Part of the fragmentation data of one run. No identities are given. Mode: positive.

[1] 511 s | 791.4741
[
m/z 104.0761 | int 1
m/z 145.0250 | int 1
m/z 184.0516 | int 13
m/z 185.0218 | int 1
m/z 241.1773 | int 1
m/z 243.0684 | int 2
m/z 309.2129 | int 1
m/z 333.2322 | int 1
m/z 515.2589 | int 15
m/z 516.2637 | int 5
m/z 517.2736 | int 15
m/z 518.2777 | int 5
m/z 788.5150 | int 1
m/z 788.5712 | int 1
m/z 789.5134 | int 1
m/z 789.5639 | int 1
m/z 791.4729 | int 100
]

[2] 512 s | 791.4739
[
m/z 91.0214 | int 1
m/z 104.0780 | int 1
m/z 127.0104 | int 1
m/z 132.0755 | int 1
m/z 145.0746 | int 1
m/z 161.1099 | int 1
m/z 184.0518 | int 16
m/z 243.0686 | int 2
m/z 333.2325 | int 1
m/z 493.2733 | int 1
m/z 515.2593 | int 16
m/z 516.2617 | int 4
m/z 517.2754 | int 15
m/z 518.2782 | int 6
m/z 519.2802 | int 1
m/z 629.4203 | int 1
m/z 788.5698 | int 1
m/z 788.6115 | int 1
m/z 789.5084 | int 1
m/z 789.5931 | int 1
m/z 791.4736 | int 100
]

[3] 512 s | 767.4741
[
m/z 107.0539 | int 1
m/z 119.0571 | int 1
m/z 131.0580 | int 1
m/z 133.0748 | int 2
m/z 135.0907 | int 1
m/z 159.0909 | int 2
m/z 161.1096 | int 2
m/z 173.1093 | int 1
m/z 175.1247 | int 1
m/z 184.0515 | int 21
m/z 185.0555 | int 1
m/z 241.1790 | int 1
m/z 257.1750 | int 1
m/z 307.2141 | int 1
m/z 333.2303 | int 3
m/z 428.3744 | int 1
m/z 491.2570 | int 18
m/z 492.2607 | int 5
m/z 517.2751 | int 13
m/z 518.2755 | int 3
m/z 764.5900 | int 1
m/z 767.4739 | int 100
]

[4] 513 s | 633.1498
[
m/z 91.0210 | int 6
m/z 107.0547 | int 7
m/z 133.0742 | int 6
m/z 147.0906 | int 11
m/z 149.0701 | int 9
m/z 173.1089 | int 6
m/z 185.1098 | int 7
m/z 249.1425 | int 6
m/z 301.0478 | int 7
m/z 301.2027 | int 6
m/z 321.1724 | int 57
m/z 322.1756 | int 8
m/z 337.1679 | int 20
m/z 339.1798 | int 7
m/z 355.1776 | int 7
m/z 357.2013 | int 7
m/z 359.2107 | int 7
m/z 599.4055 | int 6
m/z 629.4290 | int 10
m/z 630.4415 | int 28
m/z 631.4473 | int 24
m/z 633.1497 | int 100
]

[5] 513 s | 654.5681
[
m/z 84.9939 | int 16
m/z 121.0733 | int 2
m/z 135.0900 | int 2
m/z 144.0761 | int 3
m/z 219.1920 | int 3
m/z 237.2029 | int 2
m/z 239.2185 | int 3
m/z 248.1837 | int 3
m/z 257.2350 | int 2
m/z 269.1653 | int 2
m/z 323.1883 | int 2
m/z 338.1729 | int 4
m/z 339.1817 | int 7
m/z 339.2439 | int 14
m/z 340.2466 | int 4
m/z 341.1975 | int 4
m/z 355.1783 | int 7
m/z 355.2115 | int 2
m/z 398.3189 | int 3
m/z 652.4655 | int 4
m/z 652.5493 | int 2
m/z 654.5673 | int 100
]

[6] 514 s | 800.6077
[
m/z 95.0533 | int 1
m/z 104.0760 | int 17
m/z 105.0786 | int 1
m/z 124.9717 | int 3
m/z 132.0740 | int 7
m/z 178.0862 | int 1
m/z 184.0515 | int 100
m/z 185.0553 | int 10
m/z 186.0564 | int 2
m/z 738.5487 | int 2
m/z 797.4985 | int 2
m/z 797.6284 | int 6
m/z 798.5223 | int 2
m/z 798.5670 | int 2
m/z 798.6256 | int 4
m/z 800.6072 | int 88
]

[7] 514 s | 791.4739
[
m/z 86.0616 | int 3
m/z 104.0742 | int 5
m/z 124.9730 | int 4
m/z 146.9555 | int 7
m/z 184.0514 | int 100
m/z 185.0559 | int 8
m/z 309.2072 | int 11
m/z 337.1697 | int 3
m/z 428.3697 | int 3
m/z 474.3558 | int 3
m/z 477.3144 | int 5
m/z 515.2548 | int 6
m/z 517.2701 | int 8
m/z 623.4059 | int 4
m/z 731.4973 | int 3
m/z 737.5483 | int 5
m/z 787.5784 | int 4
m/z 788.5468 | int 7
m/z 788.5810 | int 8
m/z 789.5215 | int 14
m/z 789.5726 | int 17
m/z 791.4733 | int 41
]

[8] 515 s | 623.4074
[
m/z 287.9336 | int 1
m/z 289.9317 | int 1
m/z 309.2071 | int 100
m/z 310.2107 | int 22
m/z 311.2147 | int 2
m/z 329.9476 | int 1
m/z 331.9440 | int 2
m/z 337.1674 | int 18
m/z 338.1702 | int 4
m/z 351.9508 | int 2
m/z 393.9637 | int 4
m/z 413.9697 | int 2
m/z 415.9669 | int 2
m/z 455.9815 | int 3
m/z 457.9769 | int 1
m/z 475.9903 | int 4
m/z 477.9858 | int 8
m/z 540.0040 | int 20
m/z 541.0021 | int 2
m/z 558.0144 | int 6
m/z 623.4081 | int 5
]

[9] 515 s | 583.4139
[
m/z 107.0552 | int 70
m/z 119.0558 | int 54
m/z 121.0721 | int 54
m/z 133.0742 | int 75
m/z 135.0900 | int 100
m/z 145.0760 | int 85
m/z 147.0915 | int 83
m/z 149.1080 | int 73
m/z 157.0767 | int 56
m/z 159.0923 | int 90
m/z 161.1086 | int 57
m/z 171.0938 | int 75
m/z 173.1104 | int 78
m/z 175.1259 | int 62
m/z 183.0948 | int 63
m/z 197.1122 | int 75
m/z 199.1286 | int 58
m/z 267.1964 | int 66
m/z 269.2115 | int 92
m/z 321.2099 | int 58
m/z 565.4024 | int 56
m/z 583.4129 | int 91
]

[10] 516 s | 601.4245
[
m/z 107.0546 | int 86
m/z 119.0563 | int 48
m/z 121.0722 | int 88
m/z 123.0878 | int 54
m/z 133.0739 | int 84
m/z 135.0899 | int 87
m/z 145.0749 | int 68
m/z 147.0916 | int 88
m/z 149.1081 | int 67
m/z 157.0751 | int 63
m/z 159.0928 | int 88
m/z 161.1073 | int 78
m/z 173.1103 | int 100
m/z 175.1243 | int 50
m/z 185.1101 | int 59
m/z 187.1259 | int 54
m/z 199.1273 | int 60
m/z 211.1291 | int 50
m/z 555.4179 | int 64
m/z 583.4204 | int 71
m/z 598.4987 | int 62
m/z 601.4237 | int 88
]

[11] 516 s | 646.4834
[
m/z 121.0739 | int 26
m/z 159.0927 | int 19
m/z 262.2379 | int 38
m/z 264.2536 | int 74
m/z 269.2113 | int 19
m/z 280.2504 | int 48
m/z 328.2541 | int 39
m/z 329.2568 | int 30
m/z 341.2012 | int 20
m/z 343.2121 | int 22
m/z 500.4781 | int 70
m/z 501.4832 | int 37
m/z 502.4952 | int 95
m/z 503.4945 | int 31
m/z 518.4912 | int 51
m/z 519.4955 | int 21
m/z 520.5063 | int 100
m/z 521.5085 | int 36
m/z 522.5203 | int 57
m/z 523.5207 | int 23
m/z 643.4463 | int 80
m/z 644.4202 | int 78
]

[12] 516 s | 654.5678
[
m/z 84.9938 | int 16
m/z 123.0886 | int 2
m/z 135.0893 | int 2
m/z 144.0751 | int 4
m/z 237.2037 | int 3
m/z 239.2209 | int 2
m/z 248.1861 | int 3
m/z 257.2335 | int 2
m/z 309.1317 | int 3
m/z 339.1806 | int 5
m/z 339.2423 | int 15
m/z 340.2460 | int 4
m/z 341.2004 | int 3
m/z 353.1971 | int 2
m/z 354.2055 | int 2
m/z 355.1791 | int 5
m/z 355.2158 | int 3
m/z 357.1928 | int 2
m/z 371.1761 | int 3
m/z 398.3177 | int 3
m/z 652.4608 | int 2
m/z 654.5677 | int 100
]

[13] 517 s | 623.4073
[
m/z 269.9227 | int 3
m/z 289.9292 | int 4
m/z 290.9152 | int 3
m/z 291.9267 | int 3
m/z 309.2067 | int 100
m/z 310.2110 | int 21
m/z 331.9426 | int 8
m/z 337.1669 | int 15
m/z 338.1703 | int 4
m/z 351.9500 | int 5
m/z 353.9467 | int 5
m/z 393.9635 | int 12
m/z 413.9705 | int 9
m/z 415.9666 | int 9
m/z 455.9830 | int 11
m/z 457.9780 | int 5
m/z 475.9898 | int 14
m/z 477.9837 | int 27
m/z 540.0037 | int 66
m/z 541.0062 | int 5
m/z 558.0146 | int 20
m/z 623.4092 | int 8
]

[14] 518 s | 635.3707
[
m/z 135.0919 | int 1
m/z 147.0909 | int 1
m/z 173.1088 | int 1
m/z 321.1711 | int 100
m/z 322.1748 | int 21
m/z 323.1795 | int 4
m/z 337.1670 | int 20
m/z 338.1713 | int 5
m/z 339.1830 | int 8
m/z 340.1841 | int 1
m/z 355.1783 | int 3
m/z 632.4575 | int 2
m/z 633.1505 | int 4
m/z 633.4253 | int 1
m/z 635.3706 | int 2
]

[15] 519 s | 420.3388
[
m/z 90.9414 | int 1
m/z 135.0895 | int 1
m/z 142.0935 | int 3
m/z 145.0766 | int 1
m/z 149.0701 | int 1
m/z 164.0804 | int 1
m/z 184.0486 | int 1
m/z 184.8641 | int 1
m/z 194.1266 | int 1
m/z 281.1118 | int 1
m/z 293.2835 | int 1
m/z 294.2851 | int 1
m/z 343.1783 | int 1
m/z 349.3460 | int 2
m/z 355.1812 | int 1
m/z 363.3694 | int 1
m/z 417.3518 | int 1
m/z 418.3833 | int 1
m/z 420.3384 | int 100
]

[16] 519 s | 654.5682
[
m/z 84.9939 | int 15
m/z 133.0741 | int 2
m/z 135.0887 | int 2
m/z 144.0759 | int 3
m/z 163.0507 | int 2
m/z 237.2035 | int 3
m/z 239.2213 | int 3
m/z 248.1858 | int 2
m/z 257.2311 | int 3
m/z 283.1772 | int 2
m/z 297.1714 | int 5
m/z 299.1880 | int 3
m/z 339.2424 | int 17
m/z 340.2459 | int 3
m/z 341.1985 | int 3
m/z 353.1992 | int 2
m/z 355.1797 | int 3
m/z 355.2149 | int 3
m/z 371.2114 | int 2
m/z 398.3196 | int 3
m/z 534.4921 | int 2
m/z 654.5663 | int 100
]

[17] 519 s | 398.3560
[
m/z 72.0070 | int 16
m/z 81.0343 | int 3
m/z 115.9328 | int 2
m/z 142.0508 | int 2
m/z 142.0965 | int 100
m/z 143.0994 | int 8
m/z 145.0774 | int 2
m/z 159.0943 | int 3
m/z 160.1085 | int 51
m/z 230.1484 | int 2
]

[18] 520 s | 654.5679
[
m/z 84.9940 | int 19
m/z 123.0889 | int 2
m/z 144.0753 | int 4
m/z 149.0708 | int 2
m/z 237.2038 | int 4
m/z 239.2193 | int 3
m/z 257.2308 | int 4
m/z 262.2392 | int 2
m/z 297.1723 | int 2
m/z 311.2090 | int 2
m/z 339.1813 | int 3
m/z 339.2448 | int 16
m/z 340.2459 | int 3
m/z 341.1959 | int 5
m/z 355.1797 | int 4
m/z 356.2101 | int 4
m/z 371.1769 | int 3
m/z 398.3192 | int 3
m/z 534.4872 | int 2
m/z 652.4528 | int 2
m/z 652.5613 | int 3
m/z 654.5679 | int 100
]

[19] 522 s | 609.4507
[
m/z 119.0556 | int 22
m/z 121.0729 | int 17
m/z 133.0743 | int 25
m/z 135.0911 | int 18
m/z 145.0755 | int 13
m/z 147.0911 | int 23
m/z 149.1066 | int 17
m/z 157.0768 | int 19
m/z 159.0927 | int 26
m/z 161.1080 | int 41
m/z 163.0884 | int 13
m/z 171.0930 | int 19
m/z 173.1106 | int 28
m/z 175.1255 | int 32
m/z 241.1783 | int 28
m/z 259.1897 | int 32
m/z 333.2322 | int 67
m/z 334.2351 | int 14
m/z 335.2443 | int 14
m/z 357.1911 | int 13
m/z 591.4374 | int 17
m/z 609.4476 | int 100
]

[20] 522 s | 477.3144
[
m/z 93.0381 | int 4
m/z 95.0510 | int 5
m/z 105.0388 | int 5
m/z 123.0866 | int 5
m/z 125.0319 | int 12
m/z 135.0163 | int 11
m/z 153.0293 | int 45
m/z 154.0342 | int 10
m/z 165.0681 | int 5
m/z 171.0433 | int 27
m/z 184.8687 | int 6
m/z 305.1581 | int 11
m/z 307.0961 | int 6
m/z 362.2154 | int 4
m/z 365.1833 | int 29
m/z 417.2888 | int 7
m/z 419.3026 | int 4
m/z 429.2585 | int 4
m/z 474.3501 | int 12
m/z 475.3525 | int 14
m/z 475.3998 | int 5
m/z 477.3156 | int 100
]

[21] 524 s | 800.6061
[
m/z 86.0629 | int 2
m/z 104.0762 | int 23
m/z 105.0785 | int 2
m/z 132.0754 | int 10
m/z 146.9552 | int 1
m/z 177.0746 | int 1
m/z 184.0519 | int 100
m/z 185.0551 | int 10
m/z 186.0552 | int 1
m/z 337.1720 | int 1
m/z 413.2498 | int 1
m/z 472.3527 | int 2
m/z 743.4701 | int 3
m/z 744.4741 | int 1
m/z 797.4994 | int 2
m/z 797.6309 | int 6
m/z 798.6418 | int 4
m/z 800.6075 | int 100
]

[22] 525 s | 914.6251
[
m/z 104.0753 | int 20
m/z 179.1574 | int 24
m/z 257.2116 | int 100
m/z 258.2132 | int 19
m/z 274.2397 | int 41
m/z 275.2248 | int 41
m/z 280.2495 | int 81
m/z 281.2531 | int 16
m/z 292.2490 | int 15
m/z 376.3142 | int 34
m/z 394.3248 | int 48
m/z 536.4767 | int 28
m/z 554.4927 | int 78
m/z 555.4950 | int 43
m/z 572.5021 | int 73
m/z 573.5053 | int 40
m/z 734.5605 | int 26
m/z 896.6155 | int 21
m/z 910.7189 | int 38
m/z 911.5643 | int 20
m/z 911.7188 | int 39
m/z 912.7314 | int 15
]

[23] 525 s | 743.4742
[
m/z 91.0047 | int 2
m/z 95.0530 | int 2
m/z 124.9715 | int 2
m/z 147.0907 | int 2
m/z 184.0518 | int 70
m/z 185.0554 | int 4
m/z 309.2342 | int 4
m/z 313.2612 | int 3
m/z 355.2152 | int 3
m/z 428.3715 | int 3
m/z 489.2400 | int 3
m/z 491.2569 | int 15
m/z 492.2665 | int 4
m/z 493.2733 | int 12
m/z 494.2776 | int 4
m/z 495.2869 | int 4
m/z 561.4522 | int 3
m/z 740.4918 | int 2
m/z 740.5605 | int 3
m/z 741.4803 | int 3
m/z 741.5592 | int 3
m/z 743.4720 | int 100
]

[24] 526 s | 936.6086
[
m/z 184.0513 | int 2
m/z 207.9761 | int 2
m/z 219.0828 | int 1
m/z 341.2004 | int 1
m/z 371.1780 | int 2
m/z 420.2224 | int 1
m/z 520.5096 | int 1
m/z 545.3732 | int 2
m/z 566.5519 | int 5
m/z 567.5563 | int 1
m/z 607.3984 | int 1
m/z 620.3492 | int 1
m/z 653.4058 | int 1
m/z 751.0894 | int 2
m/z 793.4807 | int 4
m/z 794.5078 | int 2
m/z 879.5792 | int 2
m/z 933.7240 | int 1
m/z 934.5974 | int 3
m/z 934.6648 | int 1
m/z 934.7368 | int 2
m/z 936.6062 | int 100
]

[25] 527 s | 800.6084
[
m/z 104.0758 | int 16
m/z 105.0794 | int 1
m/z 124.9703 | int 2
m/z 132.0740 | int 6
m/z 178.0867 | int 2
m/z 184.0519 | int 92
m/z 185.0541 | int 8
m/z 472.3641 | int 2
m/z 797.5030 | int 1
m/z 797.6221 | int 5
m/z 798.5419 | int 1
m/z 798.6396 | int 4
m/z 800.6071 | int 100
]

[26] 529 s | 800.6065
[
m/z 86.0601 | int 1
m/z 104.0757 | int 20
m/z 105.0804 | int 1
m/z 124.9707 | int 2
m/z 132.0748 | int 8
m/z 184.0520 | int 94
m/z 185.0547 | int 6
m/z 361.2616 | int 1
m/z 431.3068 | int 2
m/z 432.3146 | int 1
m/z 472.3544 | int 2
m/z 542.3293 | int 1
m/z 544.3533 | int 2
m/z 738.5479 | int 2
m/z 797.5206 | int 2
m/z 797.6254 | int 6
m/z 798.5304 | int 1
m/z 798.5927 | int 2
m/z 798.6385 | int 4
m/z 800.6065 | int 100
]

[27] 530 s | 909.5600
[
m/z 84.9938 | int 1
m/z 104.0775 | int 1
m/z 132.0744 | int 1
m/z 184.0513 | int 1
m/z 207.9787 | int 1
m/z 239.2190 | int 1
m/z 347.0899 | int 1
m/z 653.3170 | int 3
m/z 654.3218 | int 1
m/z 659.3656 | int 8
m/z 660.3638 | int 2
m/z 661.3564 | int 1
m/z 747.5051 | int 1
m/z 748.5080 | int 1
m/z 851.5555 | int 1
m/z 906.7710 | int 1
m/z 909.5598 | int 100
]

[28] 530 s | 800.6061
[
m/z 86.0635 | int 1
m/z 104.0755 | int 18
m/z 124.9701 | int 1
m/z 132.0744 | int 9
m/z 146.9568 | int 1
m/z 178.0859 | int 2
m/z 184.0517 | int 79
m/z 185.0551 | int 7
m/z 186.0559 | int 1
m/z 472.3543 | int 1
m/z 541.3339 | int 1
m/z 544.3598 | int 1
m/z 592.5744 | int 1
m/z 737.5417 | int 1
m/z 738.5574 | int 1
m/z 797.5128 | int 1
m/z 797.6226 | int 4
m/z 798.5364 | int 2
m/z 798.6360 | int 4
m/z 800.6060 | int 100
]

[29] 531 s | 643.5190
[
m/z 262.2378 | int 63
m/z 263.2424 | int 16
m/z 264.2541 | int 18
m/z 280.2503 | int 22
m/z 327.2170 | int 6
m/z 341.1991 | int 20
m/z 343.2152 | int 5
m/z 355.1819 | int 5
m/z 357.1945 | int 6
m/z 370.2640 | int 5
m/z 500.4789 | int 86
m/z 501.4818 | int 30
m/z 502.4919 | int 21
m/z 503.5023 | int 7
m/z 518.4908 | int 100
m/z 519.4937 | int 30
m/z 520.5043 | int 30
m/z 521.5105 | int 5
m/z 522.5212 | int 7
m/z 640.5125 | int 12
m/z 641.4238 | int 19
m/z 643.5285 | int 17
]

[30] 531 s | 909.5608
[
m/z 95.0550 | int 1
m/z 104.0751 | int 4
m/z 105.0776 | int 1
m/z 132.0750 | int 1
m/z 184.0505 | int 1
m/z 187.1237 | int 1
m/z 207.9805 | int 1
m/z 259.1558 | int 3
m/z 313.2605 | int 2
m/z 341.2053 | int 1
m/z 597.4318 | int 1
m/z 653.3173 | int 3
m/z 654.3214 | int 1
m/z 659.3597 | int 7
m/z 660.3707 | int 3
m/z 747.5029 | int 2
m/z 851.5517 | int 3
m/z 852.5588 | int 1
m/z 906.6060 | int 1
m/z 906.7723 | int 1
m/z 907.5798 | int 1
m/z 909.5598 | int 100
]

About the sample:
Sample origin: Lobophytum sp.
Acquired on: maXis
Run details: material: soft coral extract
Data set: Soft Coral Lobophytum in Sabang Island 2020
